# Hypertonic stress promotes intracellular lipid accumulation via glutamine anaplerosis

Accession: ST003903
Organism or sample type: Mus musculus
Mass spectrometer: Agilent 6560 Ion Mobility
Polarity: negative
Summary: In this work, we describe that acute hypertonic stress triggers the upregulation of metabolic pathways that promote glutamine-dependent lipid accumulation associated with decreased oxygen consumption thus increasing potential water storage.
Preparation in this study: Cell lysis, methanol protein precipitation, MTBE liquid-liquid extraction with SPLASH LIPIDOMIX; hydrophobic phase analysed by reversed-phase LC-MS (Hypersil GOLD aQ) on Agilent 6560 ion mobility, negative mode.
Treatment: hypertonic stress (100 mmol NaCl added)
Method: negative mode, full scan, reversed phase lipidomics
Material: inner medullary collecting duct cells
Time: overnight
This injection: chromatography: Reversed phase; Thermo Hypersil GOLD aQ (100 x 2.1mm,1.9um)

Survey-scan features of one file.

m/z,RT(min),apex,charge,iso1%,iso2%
805.5828,14.99,2.4e4,-,-,-
789.7328,14.99,1.7e4,1,61,-
845.7675,14.99,1.2e4,-,-,-
230.9877,14.99,1.1e4,-,-,-
204.9906,14.99,1.1e4,-,-,-
387.0145,14.99,1.1e4,-,-,-
517.0210,14.99,1.1e4,-,-,-
521.0229,14.99,1.0e4,-,-,-
419.0133,14.99,1.0e4,-,-,-
285.0009,14.99,1.0e4,-,-,-
695.0355,14.99,1.0e4,-,-,-
425.0118,14.99,1.0e4,-,-,-
641.0336,14.99,1.0e4,-,-,-
703.0400,14.99,1.0e4,-,-,-
831.7738,14.99,9.7e3,-,-,-
539.0245,14.99,9.7e3,-,-,-
407.0110,14.99,9.7e3,-,-,-
457.0167,14.99,9.4e3,-,-,-
793.0471,14.99,9.3e3,-,-,-
329.0047,14.99,9.1e3,-,-,-
321.0072,14.99,8.8e3,-,-,-
347.0058,14.99,8.7e3,-,-,-
689.6796,15.01,2.9e4,1,48,-
936.6675,15.01,2.5e4,1,64,-
239.0591,15.01,1.6e4,-,-,-
165.0399,15.01,1.6e4,-,-,-
330.9996,15.01,1.2e4,-,-,-
236.9969,15.01,1.1e4,-,-,-
337.0054,15.01,1.1e4,-,-,-
379.0080,15.01,1.0e4,-,-,-
441.0125,15.01,1.0e4,-,-,-
491.0192,15.01,9.9e3,-,-,-
385.0106,15.01,9.5e3,-,-,-
303.0050,15.01,8.3e3,-,-,-
180.9902,15.01,8.2e3,-,-,-
286.9986,15.03,1.1e4,-,-,-
276.9973,15.03,1.0e4,-,-,-
192.9908,15.03,9.5e3,-,-,-
257.0034,15.03,8.6e3,-,-,-
247.0000,15.04,1.0e4,-,-,-
297.0024,15.04,9.8e3,-,-,-
770.6062,15.06,2.7e4,1,48,-
413.0103,15.06,1.1e4,-,-,-
1590.2283,15.06,1.1e4,1,99,-
1562.1711,15.06,9.8e3,1,81,-
305.0026,15.06,9.6e3,-,-,-
1573.2168,15.06,9.4e3,-,-,-
283.0035,15.06,8.7e3,-,-,-
231.0031,15.06,8.4e3,-,-,-
1616.2466,15.06,8.1e3,1,108,-
836.6227,15.08,1.4e4,-,-,-
375.0052,15.08,9.6e3,-,-,-
315.0052,15.08,8.7e3,-,-,-
809.6079,15.09,1.3e4,1,82,-
938.6521,15.09,8.3e3,-,-,-
624.5932,15.13,1.7e4,-,-,-
1635.2736,15.14,2.5e4,1,57,-
1660.2928,15.14,2.1e4,1,94,58
954.6378,15.14,1.1e4,1,65,-
1686.2998,15.14,8.4e3,1,103,-
993.6482,15.14,8.4e3,-,-,-
1634.2907,15.16,3.0e4,-,-,-
928.6268,15.16,2.2e4,1,58,-
1609.2634,15.16,8.2e3,-,-,-
691.6809,15.18,1.3e4,-,-,-
889.8213,15.18,1.3e4,1,63,61
874.6641,15.19,2.3e4,1,55,-
1579.2661,15.19,1.3e4,1,99,58
771.6364,15.23,2.6e4,1,48,-
848.6496,15.23,2.6e4,1,66,-
728.6401,15.23,1.9e4,1,62,-
812.6164,15.23,1.6e4,1,57,-
775.7502,15.24,2.9e4,1,54,-
786.6051,15.26,1.5e4,1,46,-
535.5451,15.28,1.1e4,-,-,-
817.7672,15.28,1.1e4,-,-,-
773.7378,15.29,1.7e4,1,57,-
744.5554,15.29,9.4e3,-,-,-
731.5778,15.29,9.3e3,-,-,-
1595.2781,15.31,2.0e4,1,101,68
861.7898,15.31,1.8e4,-,-,-
1530.2150,15.31,1.1e4,1,99,-
1556.2327,15.31,9.8e3,1,111,-
1599.2507,15.31,8.5e3,-,-,-
1514.1843,15.33,1.1e4,1,109,74
649.6141,15.33,8.4e3,-,-,-
1404.2078,15.34,2.3e4,1,98,-
850.6011,15.34,2.0e4,1,56,-
682.5913,15.34,1.7e4,-,-,-
1505.2927,15.34,1.2e4,1,89,-
709.6100,15.36,2.1e4,1,55,-
1479.2768,15.36,1.7e4,1,93,49
1378.1912,15.36,1.4e4,1,106,-
241.0085,15.36,1.2e4,-,-,-
129.0189,15.36,1.2e4,-,-,-
162.9829,15.36,1.1e4,-,-,-
698.6290,15.36,1.0e4,-,-,-
810.6356,15.38,2.7e4,1,51,-
683.5936,15.38,2.6e4,1,58,-
1189.7646,15.38,1.4e4,1,74,-
173.0452,15.38,8.8e3,-,-,-
1542.2107,15.38,8.4e3,-,-,-
718.6341,15.39,2.3e4,1,56,-
1545.2555,15.39,2.1e4,1,77,46
656.5749,15.39,1.9e4,-,-,-
1406.2198,15.39,1.9e4,1,79,-
819.7469,15.39,1.3e4,-,-,-
1572.2757,15.41,2.4e4,1,55,-
849.7794,15.41,1.3e4,-,-,-
869.6692,15.43,2.7e4,-,-,-
239.0591,15.43,1.4e4,-,-,-
1558.2512,15.43,8.1e3,-,-,-
852.6136,15.44,1.9e4,1,49,-
273.0115,15.44,9.7e3,-,-,-
281.0001,15.48,1.6e4,-,-,-
631.0296,15.48,1.0e4,-,-,-
305.0079,15.48,9.8e3,-,-,-
1031.0635,15.48,7.9e3,-,-,-
715.6961,15.49,1.6e4,-,-,-
789.7613,15.51,2.0e4,1,60,-
703.6931,15.51,1.3e4,-,-,-
325.0004,15.51,1.1e4,-,-,-
801.0486,15.51,1.0e4,-,-,-
735.7083,15.51,9.4e3,-,-,-
882.7020,15.52,1.6e4,-,-,-
204.9898,15.52,1.1e4,-,-,-
274.9985,15.52,1.1e4,-,-,-
894.6235,15.54,1.2e4,-,-,-
593.5836,15.56,9.0e3,-,-,-
868.6068,15.57,2.4e4,1,55,-
549.5597,15.57,1.4e4,-,-,-
1613.2989,15.57,1.2e4,1,83,-
621.5834,15.57,1.0e4,-,-,-
721.6696,15.57,9.1e3,-,-,-
819.7753,15.59,2.4e4,1,61,-
719.7157,15.59,2.1e4,-,-,-
669.6225,15.59,1.8e4,-,-,-
244.9858,15.59,1.3e4,-,-,-
369.0076,15.59,1.3e4,-,-,-
796.6219,15.59,1.3e4,-,-,-
245.0023,15.59,1.2e4,-,-,-
607.6003,15.59,1.0e4,-,-,-
349.0084,15.59,9.8e3,-,-,-
951.0594,15.59,9.1e3,-,-,-
1017.0670,15.59,8.6e3,-,-,-
945.8564,15.59,8.0e3,-,-,-
485.0194,15.61,1.2e4,-,-,-
266.9880,15.61,1.2e4,-,-,-
797.6248,15.61,1.1e4,-,-,-
681.0344,15.61,1.0e4,-,-,-
691.6623,15.61,8.9e3,-,-,-
770.6062,15.62,3.0e4,1,54,-
805.7591,15.62,2.5e4,1,61,-
1002.7520,15.62,1.5e4,1,59,-
976.7361,15.62,1.5e4,-,-,-
581.0220,15.62,1.3e4,-,-,-
297.0011,15.62,1.1e4,-,-,-
981.0626,15.62,9.7e3,-,-,-
706.6366,15.64,2.1e4,1,69,-
831.7790,15.64,1.4e4,-,-,-
1011.7581,15.64,1.4e4,-,-,-
345.0054,15.64,1.3e4,-,-,-
441.0134,15.64,1.2e4,-,-,-
875.8064,15.64,8.9e3,-,-,-
744.9543,15.64,8.6e3,-,-,-
943.0614,15.66,1.0e4,-,-,-
947.8517,15.66,9.4e3,-,-,-
891.8212,15.66,8.9e3,-,-,-
229.1441,15.66,8.7e3,-,-,-
381.0022,15.67,1.5e4,-,-,-
843.5991,15.67,1.5e4,-,-,-
244.9948,15.67,1.3e4,-,-,-
266.9984,15.67,9.8e3,-,-,-
218.9881,15.67,9.4e3,-,-,-
1041.0673,15.67,8.4e3,-,-,-
816.6068,15.69,2.5e4,-,-,-
731.7256,15.69,1.9e4,-,-,-
901.6682,15.69,1.6e4,-,-,-
242.9915,15.69,1.2e4,-,-,-
798.6311,15.69,1.2e4,-,-,-
634.6176,15.69,1.0e4,-,-,-
279.0021,15.71,1.1e4,-,-,-
1059.0637,15.71,8.0e3,-,-,-
806.6208,15.72,1.5e4,-,-,-
263.0028,15.72,1.2e4,-,-,-
250.9940,15.72,1.1e4,-,-,-
772.6228,15.74,2.5e4,1,48,-
771.6350,15.74,1.4e4,-,-,-
337.0084,15.74,1.3e4,-,-,-
297.0035,15.74,1.1e4,-,-,-
409.0110,15.74,1.1e4,-,-,-
873.0529,15.74,1.0e4,-,-,-
216.9919,15.74,9.8e3,-,-,-
931.8600,15.74,8.2e3,-,-,-
816.5854,15.76,3.0e4,1,56,-
652.6246,15.76,2.6e4,-,-,-
874.6589,15.76,2.1e4,1,60,-
220.9848,15.76,1.0e4,-,-,-
270.9984,15.76,9.9e3,-,-,-
369.0336,15.76,9.5e3,-,-,-
